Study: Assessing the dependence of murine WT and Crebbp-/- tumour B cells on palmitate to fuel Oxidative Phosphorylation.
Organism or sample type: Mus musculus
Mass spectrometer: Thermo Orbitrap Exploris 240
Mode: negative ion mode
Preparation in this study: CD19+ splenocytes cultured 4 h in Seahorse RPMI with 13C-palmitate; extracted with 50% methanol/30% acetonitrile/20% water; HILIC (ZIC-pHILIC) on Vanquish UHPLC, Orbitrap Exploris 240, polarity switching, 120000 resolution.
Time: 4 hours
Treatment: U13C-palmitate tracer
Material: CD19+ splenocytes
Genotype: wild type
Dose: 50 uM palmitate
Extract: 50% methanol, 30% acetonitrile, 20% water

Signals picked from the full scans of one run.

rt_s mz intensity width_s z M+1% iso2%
377 175.061 4.5e4 51 - - -
377 650.139 4.0e4 11 - - -
378 304.016 6.3e5 17 1 10 71
378 363.971 2.6e5 14 - - -
378 361.974 2.0e5 16 - - -
378 390.886 1.7e5 11 1 38 59
378 275.935 1.7e5 17 - - -
378 188.093 1.6e5 15 - - -
378 257.925 1.0e5 18 - - -
378 365.968 9.9e4 14 - - -
378 421.930 9.1e4 12 - - -
378 316.902 7.9e4 12 - - -
378 419.933 7.5e4 14 - - -
378 414.875 6.3e4 10 - - -
378 577.056 5.5e4 12 - - -
378 389.889 4.6e4 12 - - -
378 633.018 4.4e4 14 - - -
378 306.077 3.8e4 19 - - -
378 134.866 3.6e4 13 - - -
379 329.923 6.7e5 16 - - -
379 311.912 5.3e5 16 - - -
379 434.892 1.1e5 13 1 41 44
379 308.010 1.0e5 16 - - -
379 278.928 6.6e4 16 - - -
379 519.097 6.3e4 15 - - -
379 379.909 6.0e4 16 - - -
379 347.138 5.5e4 14 - - -
379 134.943 4.8e4 26 - - -
379 381.905 3.5e4 12 - - -
380 205.075 2.3e5 12 - - -
380 459.142 2.1e5 16 1 19 -
380 96.922 2.0e5 18 - - -
380 174.947 1.6e5 10 - - -
380 334.913 1.0e5 18 - - -
380 78.959 8.2e4 19 - - -
380 197.068 7.8e4 21 - - -
380 108.902 6.0e4 32 - - -
380 433.896 5.4e4 17 - - -
380 396.865 5.1e4 17 - - -
380 152.884 5.1e4 14 - - -
380 174.077 4.8e4 16 - - -
380 357.915 4.4e4 13 - - -
380 518.850 3.6e4 6 - - -
380 458.883 3.5e4 9 - - -
381 276.932 5.6e5 20 - - -
381 406.902 1.7e5 13 1 24 -
381 132.946 1.5e5 19 - - -
381 250.050 1.1e5 31 - - -
381 277.931 9.3e4 18 - - -
381 118.051 9.1e4 17 - - -
381 207.072 8.3e4 13 - - -
381 236.928 7.5e4 31 - - -
381 319.990 6.5e4 13 - - -
381 150.887 5.9e4 14 - - -
381 239.004 5.2e4 13 - - -
381 242.961 4.6e4 17 - - -
381 377.948 4.6e4 11 - - -
381 127.051 3.9e4 14 - - -
381 146.046 3.9e4 24 - - -
382 258.921 3.7e5 19 - - -
382 135.030 3.1e5 14 - - -
382 440.872 1.3e5 13 1 33 20
382 356.915 9.8e4 16 - - -
382 130.889 7.8e4 24 - - -
382 138.033 7.2e4 11 - - -
382 439.876 6.6e4 14 - - -
382 358.912 5.3e4 14 - - -
382 247.057 5.0e4 31 - - -
382 260.918 4.9e4 14 - - -
382 357.954 4.6e4 15 - - -
382 355.957 4.5e4 16 - - -
382 110.899 4.3e4 24 - - -
382 415.913 3.9e4 8 - - -
382 484.879 3.5e4 6 - - -
383 380.905 1.1e5 15 - - -
383 178.054 7.4e4 32 - - -
383 146.867 6.6e4 18 - - -
383 259.921 6.2e4 19 - - -
383 158.040 5.0e4 9 - - -
383 352.064 4.7e4 15 - - -
384 234.931 1.8e5 28 - - -
384 224.040 9.8e4 9 - - -
384 198.061 5.6e4 21 - - -
384 355.919 5.3e4 18 - - -
384 246.065 4.5e4 16 - - -
384 171.832 4.4e4 9 - - -
385 156.043 1.7e5 9 - - -
385 180.067 1.2e5 12 - - -
385 200.932 5.5e4 24 - - -
385 354.061 4.4e4 18 - - -
386 217.030 5.7e4 21 - - -
386 302.928 4.7e4 27 - - -
386 200.951 4.5e4 26 - - -
387 215.033 1.4e5 19 - - -
387 171.832 4.7e4 11 - - -
387 233.935 4.5e4 27 - - -
387 184.109 4.3e4 23 - - -
387 409.986 4.2e4 17 - - -
387 198.934 4.2e4 17 - - -
388 83.025 8.4e4 17 - - -
388 246.982 3.4e4 17 - - -
389 111.020 1.3e5 9 - - -
389 784.150 7.3e4 8 - - -
389 146.082 6.2e4 13 - - -
390 196.075 1.8e5 11 - - -
390 346.891 1.1e5 22 - - -
390 198.072 6.2e4 11 - - -
390 330.481 5.5e4 17 - - -
390 290.062 4.6e4 6 - - -
390 243.062 4.1e4 5 - - -
390 222.080 4.0e4 27 - - -
390 407.989 3.4e4 14 - - -
391 464.986 4.9e4 16 - - -
391 597.494 4.5e4 6 - - -
391 246.065 3.4e4 11 - - -
392 278.938 3.8e4 23 - - -
392 460.992 3.8e4 18 - - -
393 252.942 4.5e5 26 - - -
393 197.958 1.5e5 25 - - -
393 463.988 4.3e4 13 - - -
393 552.659 3.7e4 8 - - -
393 786.001 3.5e4 8 3 130 -
394 198.954 5.7e5 27 - - -
394 254.939 1.8e5 26 - - -
394 348.888 6.0e4 20 - - -
394 766.004 5.9e4 11 - - -
394 782.340 5.0e4 12 - - -
394 785.669 5.0e4 16 - - -
394 784.004 4.4e4 11 - - -
394 496.993 4.3e4 6 - - -
395 251.945 1.1e5 26 - - -
395 89.970 1.0e5 20 - - -
395 329.483 8.0e4 17 - - -
395 498.990 7.9e4 15 - - -
395 839.338 7.1e4 10 - - -
395 801.339 5.6e4 11 - - -
395 288.877 4.8e4 17 - - -
395 730.668 4.3e4 11 - - -
395 800.674 4.2e4 12 - - -
396 142.973 3.2e5 21 - - -
396 838.006 1.5e5 12 1 40 72
396 695.333 1.2e5 14 - - -
396 783.672 1.0e5 7 - - -
396 127.015 1.0e5 23 - - -
396 641.664 5.2e4 15 - - -
396 158.082 5.0e4 31 - - -
396 551.993 4.9e4 9 - - -
396 640.998 4.4e4 14 - - -
396 659.057 4.3e4 19 - - -
396 357.981 4.1e4 17 - - -
396 800.008 3.9e4 6 - - -
396 106.923 3.4e4 17 - - -
396 658.000 3.4e4 6 - - -
397 211.001 2.6e5 9 - - -
397 695.998 1.2e5 13 - - -
397 837.341 1.1e5 10 - - -
397 694.001 9.9e4 16 - - -
397 145.051 9.0e4 25 - - -
397 783.006 7.8e4 13 - - -
397 199.954 6.8e4 24 - - -
397 697.330 5.8e4 16 - - -
397 286.880 5.7e4 15 - - -
397 500.322 5.2e4 15 - - -
397 331.480 5.0e4 15 - - -
397 640.332 4.2e4 12 - - -
397 834.677 3.9e4 6 - - -
397 108.029 3.5e4 13 - - -
397 96.973 3.3e4 8 - - -
398 128.035 4.4e5 18 - - -
398 112.986 3.4e5 16 - - -
398 102.020 2.0e5 16 - - -
398 116.035 2.0e5 21 - - -
398 838.672 1.2e5 9 - - -
398 836.009 1.2e5 13 1 73 -
398 696.665 1.1e5 10 - - -
398 693.336 8.8e4 10 - - -
398 499.656 7.9e4 7 - - -
398 498.325 7.4e4 7 - - -
398 802.671 7.4e4 13 - - -
398 356.983 7.4e4 16 - - -
398 328.484 6.8e4 12 - - -
398 692.671 6.7e4 6 - - -
398 766.669 6.5e4 9 - - -
398 515.992 5.9e4 12 1 52 82
398 835.344 5.3e4 12 - - -
398 660.663 5.3e4 12 - - -
398 676.999 5.0e4 11 - - -
398 730.002 4.8e4 13 - - -
398 121.033 4.5e4 16 - - -
398 659.331 4.4e4 13 - - -
398 659.997 4.4e4 14 - - -
398 841.334 4.4e4 6 - - -
398 174.964 4.2e4 21 - - -
398 697.995 4.0e4 12 - - -
398 781.675 3.9e4 7 - - -
398 108.920 3.8e4 16 - - -
398 731.999 3.5e4 13 - - -
399 117.019 6.9e5 16 1 8 -
399 70.946 4.7e5 18 - - -
399 72.943 4.2e5 15 - - -
